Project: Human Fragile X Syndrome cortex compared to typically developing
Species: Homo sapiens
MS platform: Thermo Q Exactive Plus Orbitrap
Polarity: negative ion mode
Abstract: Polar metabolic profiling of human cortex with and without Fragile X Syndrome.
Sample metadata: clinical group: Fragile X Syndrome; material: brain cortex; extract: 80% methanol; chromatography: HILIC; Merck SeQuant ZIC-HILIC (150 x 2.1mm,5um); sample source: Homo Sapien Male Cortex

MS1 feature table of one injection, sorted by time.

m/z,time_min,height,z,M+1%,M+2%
201.077,12.21,3.2e4,-,-,-
216.089,12.21,3.2e4,-,-,-
123.044,12.24,1.8e5,-,-,-
180.957,12.24,8.8e4,-,-,-
76.990,12.24,3.5e4,-,-,-
238.898,12.24,3.2e4,-,-,-
134.864,12.26,6.0e4,-,-,-
224.916,12.26,4.6e4,-,-,-
210.931,12.28,3.5e4,-,-,-
162.957,12.31,4.7e4,-,-,-
192.919,12.31,3.8e4,-,-,-
246.930,12.31,3.8e4,1,8,-
222.915,12.31,3.4e4,-,-,-
132.867,12.33,8.1e4,-,-,-
208.934,12.33,8.0e4,-,-,-
316.848,12.33,5.5e4,-,-,-
143.107,12.36,2.6e5,-,-,-
189.003,12.36,1.5e5,-,-,-
121.028,12.38,3.1e5,-,-,-
240.871,12.38,2.5e5,-,-,-
238.870,12.38,1.8e5,-,-,-
236.870,12.38,1.0e5,-,-,-
239.871,12.38,9.6e4,-,-,-
121.051,12.38,5.7e4,-,-,-
124.050,12.38,4.4e4,-,-,-
187.062,12.38,3.9e4,-,-,-
237.871,12.41,1.7e5,-,-,-
242.873,12.41,1.0e5,-,-,-
312.850,12.43,5.2e4,-,-,-
162.893,12.43,5.0e4,-,-,-
315.849,12.43,4.6e4,-,-,-
411.090,12.43,3.3e4,-,-,-
159.893,12.43,3.3e4,-,-,-
90.970,12.45,1.5e5,-,-,-
318.848,12.45,7.0e4,-,-,-
234.872,12.48,1.7e5,-,-,-
115.075,12.50,2.6e5,-,-,-
121.040,12.50,1.4e5,-,-,-
252.133,12.50,6.7e4,-,-,-
116.070,12.53,2.2e5,1,8,-
404.117,12.53,9.6e4,1,23,-
124.050,12.53,3.4e4,-,-,-
125.034,12.53,3.2e4,-,-,-
398.239,12.53,4.5e4,-,-,-
203.088,12.58,7.7e4,-,-,-
196.061,12.58,4.7e4,-,-,-
89.026,12.58,4.6e4,-,-,-
114.018,12.58,3.9e4,-,-,-
110.024,12.60,2.1e5,-,-,-
185.090,12.60,8.6e4,-,-,-
284.041,12.60,6.3e4,-,-,-
243.081,12.60,5.7e4,-,-,-
462.004,12.60,5.5e4,1,11,-
172.061,12.60,4.6e4,-,-,-
185.077,12.60,4.2e4,-,-,-
350.110,12.60,3.6e4,-,-,-
336.899,12.60,3.5e4,-,-,-
265.045,12.60,3.4e4,-,-,-
461.991,12.60,3.4e4,-,-,-
364.026,12.60,7.1e4,-,-,-
358.019,12.60,4.1e4,1,15,-
265.057,12.62,1.1e5,-,-,-
216.051,12.62,9.6e4,-,-,-
96.976,12.62,9.4e4,-,-,-
159.527,12.62,4.9e4,-,-,-
319.064,12.65,3.1e5,-,-,-
440.022,12.65,4.7e4,-,-,-
221.154,12.65,3.8e4,-,-,-
164.115,12.65,3.3e4,-,-,-
131.034,12.67,8.6e4,-,-,-
209.009,12.70,1.0e5,-,-,-
109.039,12.72,2.6e5,-,-,-
313.186,12.72,2.5e5,1,14,-
90.026,12.72,2.2e5,-,-,-
131.035,12.72,1.0e5,-,-,-
94.992,12.72,9.0e4,-,-,-
136.050,12.72,8.3e4,-,-,-
157.051,12.72,8.1e4,-,-,-
160.051,12.72,4.6e4,-,-,-
119.024,12.72,4.1e4,-,-,-
94.029,12.72,4.0e4,-,-,-
135.029,12.72,3.2e4,-,-,-
121.040,12.75,1.4e5,-,-,-
170.996,12.75,1.4e5,-,-,-
165.018,12.75,1.2e5,-,-,-
121.051,12.75,6.5e4,-,-,-
186.078,12.75,4.9e4,-,-,-
124.039,12.75,3.7e4,-,-,-
202.073,12.75,3.4e4,-,-,-
287.039,12.77,3.4e4,-,-,-
144.056,12.82,3.5e4,-,-,-
88.039,12.92,3.2e5,-,-,-
116.070,12.92,2.1e5,-,-,-
162.959,12.92,6.3e4,-,-,-
224.916,12.92,4.2e4,-,-,-
153.066,12.94,3.8e4,-,-,-
90.970,12.96,1.6e5,-,-,-
121.040,12.96,1.5e5,-,-,-
313.931,12.96,4.4e4,-,-,-
143.107,12.99,2.5e5,-,-,-
148.961,12.99,3.1e4,-,-,-
341.192,12.99,3.4e4,-,-,-
121.028,13.06,3.0e5,-,-,-
213.084,13.13,9.7e4,-,-,-
173.096,13.13,3.3e4,-,-,-
293.063,13.16,1.5e5,1,8,-
174.954,13.18,1.6e5,-,-,-
233.924,13.18,6.4e4,-,-,-
211.060,13.18,5.8e4,-,-,-
271.082,13.18,3.8e4,-,-,-
294.179,13.18,3.6e4,-,-,-
135.029,13.18,3.3e4,-,-,-
121.040,13.21,1.7e5,-,-,-
145.051,13.21,1.4e5,-,-,-
148.051,13.21,1.2e5,-,-,-
122.035,13.21,1.1e5,-,-,-
134.035,13.21,9.6e4,-,-,-
174.101,13.21,7.4e4,-,-,-
175.062,13.21,6.7e4,-,-,-
150.066,13.21,6.2e4,-,-,-
147.067,13.21,5.6e4,-,-,-
186.078,13.21,5.5e4,-,-,-
107.043,13.21,5.2e4,-,-,-
110.035,13.21,4.6e4,-,-,-
149.046,13.21,4.1e4,-,-,-
196.057,13.21,3.9e4,-,-,-
201.077,13.21,3.7e4,-,-,-
99.019,13.21,3.6e4,-,-,-
198.078,13.21,3.6e4,-,-,-
521.328,13.21,3.3e4,-,-,-
251.053,13.21,3.2e4,-,-,-
229.062,13.23,5.5e4,-,-,-
93.008,13.23,4.8e4,-,-,-
118.050,13.23,4.3e4,-,-,-
391.168,13.23,3.8e4,1,18,-
133.086,13.23,3.2e4,-,-,-
235.079,13.25,1.4e5,1,9,-
132.085,13.25,1.1e5,-,-,-
391.180,13.25,7.9e4,-,-,-
347.216,13.25,5.6e4,1,15,-
178.059,13.28,3.2e5,-,-,-
173.957,13.28,2.2e5,-,-,-
156.077,13.28,1.7e5,-,-,-
155.946,13.28,1.3e5,-,-,-
154.061,13.28,1.2e5,-,-,-
253.077,13.28,8.6e4,-,-,-
145.061,13.28,4.8e4,-,-,-
234.921,13.28,3.8e4,-,-,-
196.089,13.28,3.2e4,-,-,-
301.051,13.30,6.6e4,-,-,-
89.020,13.33,3.5e4,-,-,-
258.157,13.35,2.5e5,-,-,-
110.035,13.35,5.5e4,-,-,-
190.073,13.35,4.5e4,-,-,-
174.961,13.35,4.0e4,-,-,-
144.056,13.35,3.9e4,-,-,-
138.066,13.35,3.2e4,-,-,-
132.056,13.37,2.4e5,-,-,-
145.051,13.37,1.4e5,-,-,-
120.056,13.37,1.1e5,-,-,-
118.040,13.37,1.0e5,-,-,-
136.051,13.37,1.0e5,-,-,-
130.040,13.37,9.9e4,-,-,-
133.051,13.37,9.9e4,-,-,-
157.051,13.37,9.9e4,-,-,-
131.035,13.37,9.9e4,-,-,-
121.051,13.37,9.8e4,-,-,-
171.067,13.37,8.9e4,-,-,-
96.976,13.37,8.6e4,-,-,-
108.019,13.37,8.5e4,-,-,-
105.045,13.37,8.4e4,-,-,-
175.062,13.37,7.3e4,-,-,-
189.077,13.37,6.1e4,-,-,-
107.024,13.37,5.7e4,-,-,-
160.051,13.37,5.4e4,-,-,-
186.078,13.37,5.4e4,-,-,-
133.040,13.37,5.0e4,-,-,-
187.062,13.37,4.8e4,-,-,-
315.046,13.37,4.8e4,-,-,-
172.062,13.37,4.0e4,-,-,-
202.073,13.37,3.9e4,-,-,-
135.055,13.37,3.6e4,-,-,-
216.089,13.37,3.6e4,-,-,-
198.078,13.37,3.4e4,-,-,-
210.078,13.37,3.2e4,-,-,-
196.062,13.37,3.2e4,-,-,-
94.992,13.42,1.3e5,-,-,-
173.117,13.45,3.8e4,-,-,-
109.039,13.50,2.6e5,-,-,-
129.091,13.50,1.9e5,-,-,-
90.970,13.50,1.7e5,-,-,-
145.051,13.52,1.5e5,-,-,-
162.959,13.52,8.9e4,-,-,-
177.077,13.52,3.7e4,-,-,-
99.019,13.52,3.6e4,-,-,-
292.892,13.54,8.0e4,-,-,-
128.034,13.57,3.3e5,-,-,-
76.990,13.57,3.8e4,-,-,-
166.053,13.62,3.4e5,-,-,-
94.992,13.62,1.4e5,-,-,-
